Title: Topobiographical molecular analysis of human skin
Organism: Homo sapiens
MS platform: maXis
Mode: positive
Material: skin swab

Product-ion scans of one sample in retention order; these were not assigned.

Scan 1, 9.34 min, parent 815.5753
812.594 : 100
812.093 : 71
813.096 : 61
813.597 : 27
815.572 : 22
173.153 : 7
811.618 : 4
115.111 : 4
117.090 : 3
231.194 : 2
811.114 : 2
371.237 : 2
429.282 : 2

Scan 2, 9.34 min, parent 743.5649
743.559 : 100
669.468 : 82
669.965 : 59
670.469 : 35
739.905 : 33
740.885 : 25
740.927 : 24
741.208 : 24
173.154 : 24
739.572 : 22
740.422 : 22
157.120 : 21
741.886 : 20
117.089 : 19
667.500 : 17
175.129 : 17
741.028 : 16
677.953 : 15
741.268 : 15
666.989 : 14
665.007 : 14
741.520 : 14

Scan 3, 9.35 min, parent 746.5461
743.558 : 100
669.464 : 98
669.965 : 87
744.061 : 85
744.555 : 38
670.462 : 32
157.119 : 32
666.985 : 26
667.488 : 21
664.501 : 20
99.079 : 18
742.876 : 13
270.712 : 13
429.288 : 13
231.198 : 12
664.553 : 11
331.216 : 10
623.384 : 10
664.998 : 10
670.880 : 10
688.766 : 10
704.398 : 10

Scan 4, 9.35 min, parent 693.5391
693.533 : 100
173.154 : 24
690.493 : 21
655.997 : 21
115.112 : 17
685.014 : 15
669.460 : 14
117.091 : 12
685.527 : 12
691.495 : 10
232.202 : 8
689.991 : 8
186.126 : 7
233.176 : 7
656.998 : 7
357.810 : 7
528.822 : 7
647.601 : 7
175.129 : 7
400.306 : 7
473.389 : 7
689.523 : 7

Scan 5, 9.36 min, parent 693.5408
693.532 : 100
685.520 : 11
685.019 : 10
173.151 : 9
233.175 : 8
269.721 : 6
117.090 : 6
115.111 : 6
686.017 : 6
691.525 : 5
175.134 : 5
655.994 : 5
690.991 : 5
687.992 : 4
690.504 : 4
689.986 : 4
328.284 : 4
289.229 : 4
690.027 : 4
692.010 : 3
545.687 : 3
656.508 : 3

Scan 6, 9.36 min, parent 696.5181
694.031 : 100
696.508 : 73
693.530 : 68
694.532 : 65
115.111 : 12
231.196 : 11
669.467 : 10
669.961 : 10
173.150 : 9
685.515 : 8
233.173 : 7
686.019 : 6
298.738 : 6
117.093 : 5
175.131 : 5
689.298 : 5
678.702 : 4
670.470 : 4
685.015 : 4
116.115 : 4
185.135 : 4
273.204 : 4

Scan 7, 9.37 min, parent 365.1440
243.100 : 100
184.886 : 59
363.295 : 59
175.032 : 57
179.013 : 57
348.306 : 57

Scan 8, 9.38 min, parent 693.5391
693.531 : 100
685.016 : 10
173.153 : 8
231.195 : 6
115.110 : 6
685.521 : 5
298.740 : 4
175.130 : 4
117.090 : 4
686.012 : 3
115.073 : 2
687.991 : 2
233.174 : 2
289.238 : 2
269.723 : 2
255.159 : 2
445.307 : 2
482.373 : 2
688.232 : 2
327.759 : 2
365.791 : 2
621.419 : 2

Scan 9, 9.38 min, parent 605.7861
605.781 : 100
603.798 : 53
598.451 : 50
597.958 : 30
117.090 : 28
600.769 : 26
600.112 : 24
604.124 : 23
598.119 : 21
115.111 : 19
173.153 : 19
603.455 : 17
599.771 : 17
298.736 : 16
233.175 : 15
602.095 : 15
331.219 : 14
175.131 : 13
234.176 : 13
243.177 : 12
389.252 : 12
269.716 : 12

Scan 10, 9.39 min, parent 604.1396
604.132 : 100
600.108 : 93
598.457 : 86
598.125 : 82
173.155 : 48
601.100 : 44
598.784 : 42
231.193 : 36
117.090 : 36
233.175 : 34
600.771 : 31
598.965 : 27
602.095 : 26
478.025 : 26
298.741 : 24
379.300 : 23
600.442 : 23
289.233 : 22
301.217 : 22
400.290 : 21
429.274 : 21
189.163 : 20

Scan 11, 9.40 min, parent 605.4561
605.448 : 100
603.790 : 43
600.437 : 25
233.172 : 23
117.090 : 22
597.952 : 21
598.451 : 21
298.742 : 20
379.289 : 18
115.110 : 17
598.120 : 16
598.788 : 16
600.103 : 16
173.151 : 14
601.419 : 12
272.197 : 11
599.770 : 11
599.120 : 11
269.717 : 10
328.262 : 10
400.294 : 10
601.757 : 10

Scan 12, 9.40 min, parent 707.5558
707.546 : 100
365.135 : 33
704.502 : 23
366.139 : 13
705.006 : 12
703.994 : 9
283.259 : 9
117.089 : 8
705.513 : 7
703.453 : 7
700.029 : 6
669.959 : 6
692.645 : 5
367.133 : 5
706.052 : 5
551.334 : 5
118.093 : 5
255.230 : 5
704.595 : 4
669.464 : 4
233.177 : 4
590.260 : 4

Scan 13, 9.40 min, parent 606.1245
598.121 : 100
599.769 : 99
604.135 : 97
173.153 : 82
600.439 : 72
600.107 : 68
603.792 : 56
604.463 : 54
598.454 : 48
327.758 : 39
601.770 : 36
233.175 : 34
269.717 : 31
231.193 : 31
214.150 : 28
600.933 : 28
243.177 : 27
290.238 : 27
298.729 : 27
598.784 : 27
241.199 : 26
356.787 : 24

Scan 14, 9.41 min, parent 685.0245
685.016 : 100
173.153 : 52
231.194 : 30
115.110 : 27
683.169 : 25
682.839 : 23
681.513 : 19
298.740 : 19
117.090 : 17
683.510 : 16
269.717 : 15
327.762 : 15
233.173 : 14
175.131 : 13
385.802 : 13
682.003 : 12
270.223 : 11
289.235 : 11
159.135 : 10
356.782 : 10
414.823 : 10
443.843 : 10

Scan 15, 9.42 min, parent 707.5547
707.546 : 100
365.134 : 35
703.990 : 16
704.496 : 12
283.263 : 9
705.002 : 7
173.154 : 7
705.501 : 6
669.461 : 5
685.012 : 5
227.198 : 4
366.139 : 4
669.974 : 4
704.600 : 4
255.231 : 4
367.152 : 4
231.197 : 3
465.316 : 3
491.657 : 3
705.601 : 3
117.087 : 3
282.245 : 3

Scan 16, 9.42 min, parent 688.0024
685.018 : 100
685.519 : 81
686.022 : 67
173.152 : 65
687.997 : 47
231.194 : 32
233.172 : 27
115.111 : 25
269.718 : 25
356.782 : 16
175.132 : 15
272.195 : 13
330.237 : 13
301.216 : 13
327.759 : 13
298.738 : 12
289.239 : 11
291.218 : 11
214.155 : 10
117.090 : 10
243.176 : 10
115.075 : 9

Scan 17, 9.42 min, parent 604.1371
600.105 : 100
604.131 : 87
599.770 : 83
600.439 : 79
115.112 : 73
598.785 : 68
598.451 : 67
598.116 : 54
231.195 : 49
600.772 : 48
173.152 : 43
429.279 : 34
599.125 : 31
261.207 : 30
601.764 : 30
117.090 : 27
298.744 : 24
299.241 : 24
233.173 : 24
414.819 : 23
289.237 : 23
601.113 : 23

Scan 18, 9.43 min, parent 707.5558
707.547 : 100
704.498 : 26
365.135 : 13
704.998 : 13
703.996 : 10
366.134 : 5
173.154 : 5
705.494 : 4
706.003 : 4
117.089 : 4
115.109 : 4
699.543 : 3
283.259 : 3
685.516 : 3
231.195 : 2
699.023 : 2
695.477 : 2
175.131 : 2
695.496 : 2
695.960 : 2
174.160 : 1
291.218 : 1

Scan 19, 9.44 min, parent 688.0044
685.018 : 100
685.519 : 58
173.153 : 56
686.020 : 30
231.195 : 24
115.111 : 21
687.995 : 20
298.739 : 14
269.719 : 14
289.238 : 14
117.090 : 14
233.173 : 13
327.758 : 13
272.196 : 11
175.131 : 9
243.175 : 8
684.819 : 8
385.804 : 8
291.214 : 7
270.221 : 7
174.157 : 7
356.785 : 6

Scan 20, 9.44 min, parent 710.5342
708.049 : 100
707.547 : 85
708.549 : 33
710.524 : 27
365.135 : 10
706.977 : 8
173.153 : 7
707.478 : 6
115.112 : 4
117.090 : 4
707.985 : 4
706.471 : 3
699.038 : 3
233.175 : 2
231.195 : 2
700.039 : 2

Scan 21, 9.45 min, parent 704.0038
703.996 : 100
699.990 : 31
700.492 : 27
173.154 : 13
115.111 : 11
700.992 : 9
365.134 : 7
699.493 : 6
117.090 : 6
699.032 : 6
695.983 : 6
231.193 : 5
695.483 : 5
701.531 : 5
175.132 : 5
699.538 : 4
233.171 : 4
503.281 : 4
702.180 : 4
700.879 : 4
696.486 : 3
283.268 : 3

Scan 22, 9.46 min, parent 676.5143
173.153 : 100
175.132 : 44
231.195 : 41
115.110 : 37
289.234 : 29
233.175 : 28
674.976 : 28
117.090 : 27
337.102 : 27
349.260 : 18
407.299 : 18
365.132 : 17
674.474 : 17
174.159 : 15
347.277 : 14
676.513 : 14
115.076 : 13
291.214 : 12
290.234 : 11
232.193 : 11
465.334 : 10
670.004 : 10

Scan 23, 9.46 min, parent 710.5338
707.547 : 100
708.048 : 94
708.550 : 44
710.527 : 41
706.976 : 14
707.475 : 10
115.110 : 6
706.477 : 6
117.091 : 6
173.152 : 5
365.137 : 5
233.174 : 4
707.975 : 3
708.484 : 3
699.030 : 3
685.011 : 3
231.194 : 2
700.030 : 2
175.133 : 2
699.529 : 2

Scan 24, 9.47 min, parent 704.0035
703.995 : 100
699.989 : 27
700.491 : 14
173.152 : 12
700.992 : 8
365.133 : 7
702.180 : 6
117.089 : 6
685.010 : 5
115.111 : 5
231.194 : 4
115.077 : 4
699.532 : 3
309.205 : 3
695.489 : 3
700.868 : 3
701.203 : 3
702.046 : 3
366.135 : 3
347.277 : 3
699.030 : 3
280.183 : 2

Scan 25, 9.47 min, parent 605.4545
605.446 : 100
603.793 : 36
173.151 : 34
600.436 : 32
598.125 : 31
600.104 : 29
598.787 : 23
599.771 : 21
598.450 : 20
299.241 : 14
356.782 : 13
115.111 : 13
269.720 : 13
369.259 : 12
117.089 : 10
233.175 : 10
327.758 : 10
599.112 : 9
600.767 : 9
371.248 : 9
444.337 : 8
597.950 : 8

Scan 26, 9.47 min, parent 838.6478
698.984 : 100
173.151 : 57
698.489 : 50
699.487 : 29
175.132 : 26
115.111 : 22
231.193 : 22
706.478 : 19
835.552 : 18
699.993 : 17
157.119 : 17
145.119 : 15
527.679 : 15
203.167 : 14
99.080 : 14
697.995 : 14
176.128 : 13
393.962 : 13
615.507 : 13
767.916 : 13
816.471 : 13
829.040 : 13

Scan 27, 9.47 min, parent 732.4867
698.986 : 100
698.487 : 95
699.489 : 53
730.044 : 26
729.547 : 21
713.978 : 14
700.006 : 13
700.998 : 13
732.476 : 13
730.536 : 12
712.958 : 11
173.152 : 11
729.969 : 11
301.208 : 10
700.503 : 10
322.914 : 9
688.495 : 9
113.843 : 8
356.787 : 8
385.817 : 8
497.399 : 8
729.212 : 8

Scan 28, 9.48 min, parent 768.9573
698.486 : 100
699.490 : 46
698.993 : 44
699.995 : 25
696.004 : 15
173.150 : 10
696.494 : 8
379.311 : 8
654.067 : 8
117.089 : 8
716.969 : 8
462.820 : 7
707.012 : 7
766.121 : 7
766.471 : 7
108.083 : 7
299.231 : 7
385.262 : 7
698.422 : 7
699.667 : 7
742.538 : 7
295.043 : 6

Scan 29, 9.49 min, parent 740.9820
698.990 : 100
698.487 : 99
740.976 : 76
699.488 : 43
706.469 : 39
739.226 : 37
738.549 : 19
117.089 : 18
175.132 : 18
715.456 : 18
173.151 : 15
699.989 : 15
738.591 : 14
700.511 : 12
739.041 : 12
716.449 : 11
736.203 : 11
706.965 : 10
698.610 : 9
737.482 : 9
738.041 : 9
231.190 : 9

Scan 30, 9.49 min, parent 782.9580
698.487 : 100
698.987 : 92
699.489 : 38
699.992 : 16
700.490 : 15
706.465 : 10
780.241 : 6
779.608 : 5
779.910 : 5
669.467 : 4
780.590 : 4
608.214 : 4
780.718 : 4
173.175 : 3
697.950 : 3
697.992 : 3
704.498 : 3
762.911 : 3
640.940 : 3
719.980 : 3
727.495 : 3
696.657 : 3

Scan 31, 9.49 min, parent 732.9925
698.988 : 100
698.488 : 96
699.488 : 51
699.989 : 24
730.548 : 13
231.186 : 9
700.509 : 9
729.536 : 9
731.047 : 9
712.978 : 8
730.041 : 7
191.027 : 7
269.716 : 7
476.001 : 7
116.080 : 6
700.972 : 6
255.235 : 6
253.207 : 6
685.507 : 6
714.448 : 6
698.852 : 5
699.262 : 5

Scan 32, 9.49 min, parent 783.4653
698.987 : 100
698.487 : 95
699.487 : 28
699.986 : 15
783.462 : 15
781.084 : 7
706.979 : 7
780.593 : 5
700.492 : 4
781.233 : 4
698.716 : 4
779.908 : 4
699.266 : 4
699.591 : 4
365.127 : 4
781.900 : 4
115.113 : 3
781.608 : 3
187.090 : 3
704.485 : 3
214.154 : 3
715.963 : 3

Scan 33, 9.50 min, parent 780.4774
698.988 : 100
698.485 : 86
699.490 : 31
696.006 : 17
696.503 : 12
699.989 : 9
697.005 : 7
777.921 : 5
700.494 : 5
778.429 : 4
706.462 : 4
697.995 : 3
777.427 : 3
778.582 : 3
777.947 : 3
778.093 : 3
778.260 : 3
700.990 : 2
709.994 : 2
778.944 : 2
698.345 : 2
707.001 : 2

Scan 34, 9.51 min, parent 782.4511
698.487 : 100
698.989 : 70
699.488 : 42
699.988 : 16
700.490 : 6
780.228 : 4
780.889 : 4
779.904 : 3
706.471 : 3
779.591 : 3
716.453 : 2
701.483 : 2

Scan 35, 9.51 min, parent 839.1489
839.138 : 100
698.484 : 36
698.987 : 35
173.153 : 35
699.496 : 33
231.192 : 28
233.175 : 17
115.112 : 16
700.479 : 15
175.129 : 12
289.238 : 9
833.602 : 9
759.927 : 8
231.162 : 8
503.355 : 8
708.467 : 8
251.189 : 7
427.274 : 7
699.992 : 7
108.085 : 7
174.161 : 7
176.136 : 7

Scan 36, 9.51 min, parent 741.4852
698.484 : 100
698.988 : 80
741.477 : 51
699.488 : 26
739.567 : 19
739.894 : 12
734.559 : 10
739.230 : 9
738.606 : 9
173.151 : 9
115.109 : 8
233.172 : 8
706.466 : 7
699.988 : 7
699.147 : 6
739.843 : 6
739.610 : 5
107.971 : 5
301.716 : 5
356.784 : 5
681.035 : 5
738.049 : 5

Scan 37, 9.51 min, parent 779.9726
698.488 : 100
698.988 : 87
699.489 : 50
696.514 : 16
699.991 : 12
696.010 : 10
697.007 : 9
701.001 : 5
778.260 : 5
777.945 : 4
697.513 : 4
777.426 : 4
116.116 : 3
117.088 : 3
698.894 : 3
777.578 : 3
706.468 : 3
115.112 : 3
698.725 : 3
700.485 : 3
697.992 : 3
173.152 : 3

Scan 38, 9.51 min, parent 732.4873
698.487 : 100
698.992 : 53
699.489 : 23
732.486 : 15
699.985 : 14
728.454 : 12
729.549 : 10
730.036 : 8
700.495 : 7
728.976 : 7
729.051 : 6
262.713 : 6
705.860 : 6
730.493 : 6
685.518 : 5
115.073 : 5
133.083 : 5
173.151 : 5
730.545 : 5
269.716 : 5
515.859 : 5
712.986 : 5

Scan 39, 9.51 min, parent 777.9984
698.484 : 100
698.987 : 88
699.490 : 41
696.511 : 26
696.011 : 24
697.009 : 13
699.990 : 12
694.030 : 11
693.530 : 10
775.056 : 9
775.562 : 8
694.532 : 6
115.111 : 6
173.153 : 5
117.092 : 4
685.033 : 4
700.485 : 4
697.510 : 3
293.210 : 3
707.488 : 3
706.480 : 3
776.056 : 3

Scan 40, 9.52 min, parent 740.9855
698.488 : 100
699.487 : 63
698.989 : 49
699.998 : 25
738.524 : 16
173.154 : 14
739.228 : 13
706.966 : 12
117.091 : 11
706.475 : 10
115.113 : 10
735.216 : 9
738.050 : 8
680.962 : 8
424.336 : 7
150.056 : 7
655.528 : 6
145.121 : 6
395.381 : 6
733.546 : 6
733.595 : 6
107.965 : 6

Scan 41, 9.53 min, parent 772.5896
698.487 : 100
698.988 : 60
772.579 : 33
699.485 : 32
696.011 : 26
693.529 : 22
694.034 : 19
694.537 : 16
770.464 : 16
768.444 : 14
117.089 : 13
115.111 : 11
707.507 : 10
699.988 : 10
429.278 : 10
769.943 : 10
696.507 : 9
768.946 : 9
770.044 : 8
347.283 : 8
331.212 : 8
737.526 : 8

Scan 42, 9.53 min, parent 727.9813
698.487 : 100
698.986 : 79
699.489 : 37
727.971 : 25
725.023 : 17
365.139 : 15
699.983 : 14
726.045 : 12
725.530 : 10
724.517 : 9
217.158 : 9
115.116 : 9
175.130 : 9
270.212 : 9
289.246 : 9
670.451 : 9
724.078 : 9
173.150 : 8
476.327 : 8
646.711 : 8
698.890 : 8
700.043 : 8

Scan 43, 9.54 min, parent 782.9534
698.483 : 100
698.985 : 94
699.486 : 29
699.992 : 13
700.490 : 6
706.477 : 5
781.228 : 5
697.510 : 4
780.595 : 3
780.235 : 3
706.968 : 3
258.051 : 3
779.926 : 2
781.104 : 2
780.951 : 2
699.092 : 2
715.479 : 2
740.950 : 2
116.112 : 2
698.025 : 2
779.603 : 2
175.127 : 2

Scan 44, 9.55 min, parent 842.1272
838.633 : 100
839.136 : 98
839.640 : 58
842.117 : 56
840.142 : 35
698.996 : 18
173.153 : 18
698.483 : 15
233.175 : 15
175.132 : 12
117.088 : 9
231.196 : 8
115.074 : 6
115.111 : 6
232.196 : 6
559.369 : 6
387.267 : 5
737.489 : 5
830.117 : 5
289.237 : 5
174.159 : 5
740.972 : 5

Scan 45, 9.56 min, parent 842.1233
839.138 : 100
838.635 : 78
839.638 : 60
842.116 : 33
173.152 : 23
840.139 : 21
231.194 : 15
117.089 : 12
115.109 : 9
174.159 : 8
175.130 : 8
830.122 : 5
698.988 : 5
740.985 : 4
698.475 : 4
771.629 : 4
829.836 : 4
233.172 : 3
371.239 : 3
405.316 : 3
699.469 : 3
485.343 : 3

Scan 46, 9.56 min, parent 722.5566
722.552 : 100
115.112 : 15
720.209 : 13
117.090 : 10
233.174 : 9
716.203 : 8
685.017 : 7
173.152 : 7
720.031 : 7
685.519 : 7
720.535 : 7
283.262 : 7
720.882 : 7
293.222 : 6
698.482 : 6
719.036 : 6
720.453 : 6
174.157 : 6
385.825 : 6
714.535 : 6
719.890 : 6
330.236 : 5

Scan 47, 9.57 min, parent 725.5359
723.055 : 100
722.555 : 96
725.532 : 67
723.552 : 31
698.486 : 23
117.089 : 20
115.110 : 15
722.205 : 14
721.861 : 14
173.150 : 14
174.154 : 13
722.859 : 11
231.192 : 10
714.039 : 10
715.042 : 10
722.073 : 9
699.505 : 9
722.336 : 8
721.536 : 8
721.480 : 8
723.992 : 7
101.093 : 6

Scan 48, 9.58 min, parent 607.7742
605.785 : 100
606.114 : 83
605.448 : 79
600.443 : 39
599.772 : 37
607.767 : 36
600.102 : 28
601.427 : 21
173.153 : 21
600.772 : 20
117.092 : 18
298.740 : 16
371.243 : 15
233.173 : 15
115.111 : 14
214.158 : 13
330.238 : 12
597.957 : 12
601.755 : 11
602.093 : 11
598.786 : 11
299.243 : 10

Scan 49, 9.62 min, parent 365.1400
365.135 : 100
243.095 : 7
227.183 : 3
129.985 : 3
144.079 : 3
192.949 : 2
151.092 : 2
244.846 : 2
223.235 : 2

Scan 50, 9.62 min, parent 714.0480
714.039 : 100
231.193 : 45
173.154 : 38
233.175 : 35
710.527 : 33
298.740 : 28
117.090 : 24
711.023 : 24
269.717 : 17
327.761 : 14
711.541 : 13
710.016 : 13
272.198 : 12
174.154 : 12
443.853 : 12
270.219 : 11
684.998 : 11
347.280 : 10
301.216 : 10
101.095 : 9
329.268 : 9
377.190 : 9

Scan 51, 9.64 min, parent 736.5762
736.569 : 100
733.522 : 22
117.090 : 18
734.015 : 17
733.014 : 17
173.152 : 14
115.109 : 11
299.248 : 8
734.220 : 8
227.199 : 7
699.491 : 7
367.281 : 7
734.530 : 7
309.282 : 6
464.357 : 6
698.493 : 6
698.978 : 6
735.022 : 6
231.197 : 5
733.882 : 5
292.240 : 4
734.124 : 4

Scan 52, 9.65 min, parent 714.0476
714.038 : 100
173.153 : 43
115.111 : 31
231.195 : 25
233.174 : 21
269.718 : 18
117.090 : 17
298.739 : 15
299.243 : 12
327.759 : 12
385.804 : 11
289.238 : 11
175.132 : 11
414.818 : 11
328.262 : 10
272.194 : 7
330.739 : 7
347.277 : 7
415.321 : 7
291.218 : 7
386.307 : 7
330.240 : 7

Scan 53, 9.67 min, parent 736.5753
736.567 : 100
733.517 : 21
734.017 : 16
733.016 : 13
734.521 : 8
173.151 : 7
115.110 : 7
117.091 : 6
231.192 : 4
735.017 : 4
233.172 : 3
728.049 : 3
728.561 : 3
298.743 : 2
175.132 : 1
725.503 : 1
612.960 : 1
107.964 : 1
291.219 : 1
347.271 : 1
725.022 : 1
729.079 : 1

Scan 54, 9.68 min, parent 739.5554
736.567 : 100
737.071 : 83
737.570 : 43
739.551 : 29
735.998 : 7
736.504 : 7
173.154 : 7
117.089 : 5
735.495 : 4
115.111 : 4
737.000 : 3
714.041 : 2
737.497 : 2
231.196 : 2

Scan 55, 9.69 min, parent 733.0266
733.018 : 100
729.011 : 36
729.514 : 28
173.153 : 15
115.112 : 12
117.090 : 11
730.016 : 8
728.508 : 8
231.192 : 7
233.172 : 5
175.133 : 5
730.524 : 4
728.051 : 4
728.568 : 4
289.239 : 4
724.498 : 3
729.594 : 3
118.094 : 3
405.332 : 3
729.905 : 3
637.393 : 3
115.072 : 3

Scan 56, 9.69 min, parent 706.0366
173.152 : 100
231.194 : 100
365.137 : 85
233.175 : 43
175.132 : 42
117.090 : 40
289.238 : 36
703.988 : 26
159.138 : 26
115.111 : 24
291.214 : 23
366.137 : 22
349.260 : 20
551.332 : 19
232.196 : 18
290.228 : 18
702.515 : 17
523.396 : 17
174.155 : 17
704.174 : 16
697.166 : 16
465.341 : 15

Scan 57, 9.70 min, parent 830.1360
173.152 : 100
231.194 : 88
233.175 : 62
117.091 : 59
174.154 : 36
115.112 : 36
728.014 : 25
269.714 : 22
298.737 : 22
291.218 : 21
357.278 : 21
301.215 : 21
327.758 : 19
232.198 : 19
289.234 : 19
406.325 : 18
251.187 : 17
415.327 : 17
727.510 : 17
347.275 : 16
828.571 : 16
405.316 : 15

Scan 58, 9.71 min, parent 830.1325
173.153 : 100
115.111 : 94
727.507 : 77
231.193 : 63
327.763 : 62
728.006 : 60
115.071 : 52
289.234 : 41
388.281 : 37
233.174 : 35
385.795 : 35
232.197 : 34
347.273 : 34
117.092 : 33
405.322 : 32
482.374 : 31
269.722 : 30
348.283 : 27
356.780 : 27
734.052 : 27
159.140 : 26
247.163 : 26

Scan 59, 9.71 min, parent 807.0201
727.505 : 100
728.009 : 70
725.025 : 32
728.510 : 28
725.534 : 26
726.035 : 20
729.003 : 12
722.550 : 9
804.086 : 8
723.052 : 6
173.153 : 6
804.573 : 6
726.526 : 5
117.091 : 5
723.554 : 4
802.911 : 4
805.081 : 4
485.333 : 4
737.504 : 4
729.509 : 3
427.323 : 3
118.093 : 3

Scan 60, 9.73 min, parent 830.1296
830.121 : 100
173.153 : 49
728.012 : 33
117.090 : 24
175.133 : 21
231.197 : 20
269.716 : 18
233.172 : 18
115.112 : 16
727.502 : 14
426.300 : 10
272.197 : 10
388.273 : 10
414.822 : 10
385.799 : 9
234.176 : 9
328.265 : 9
99.079 : 8
157.118 : 8
289.237 : 8
298.746 : 8
405.313 : 8

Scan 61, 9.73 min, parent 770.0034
727.507 : 100
769.998 : 61
728.009 : 60
728.508 : 50
735.491 : 23
736.495 : 17
249.061 : 14
729.005 : 14
744.477 : 13
735.996 : 12
231.192 : 12
542.817 : 10
309.096 : 9
115.105 : 9
202.109 : 8
729.438 : 8
699.010 : 8
410.353 : 8
743.005 : 8
767.482 : 8
728.104 : 7
745.174 : 7

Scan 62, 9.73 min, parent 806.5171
727.508 : 100
728.007 : 73
725.026 : 59
728.511 : 39
725.533 : 26
729.018 : 19
726.030 : 18
722.551 : 15
804.072 : 13
723.046 : 11
117.090 : 11
804.582 : 10
723.548 : 8
804.488 : 8
115.109 : 7
726.536 : 7
724.549 : 6
803.598 : 5
173.153 : 5
429.285 : 5
729.527 : 5
233.179 : 5

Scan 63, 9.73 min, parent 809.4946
727.506 : 100
728.009 : 71
728.509 : 32
725.531 : 20
725.028 : 19
729.015 : 13
726.529 : 13
726.036 : 6
173.155 : 3
729.510 : 3
807.451 : 3
807.063 : 3
117.088 : 3
716.504 : 3
807.984 : 3
727.005 : 3
806.563 : 3
735.986 : 3
806.468 : 3
729.599 : 3
107.969 : 2
723.549 : 2
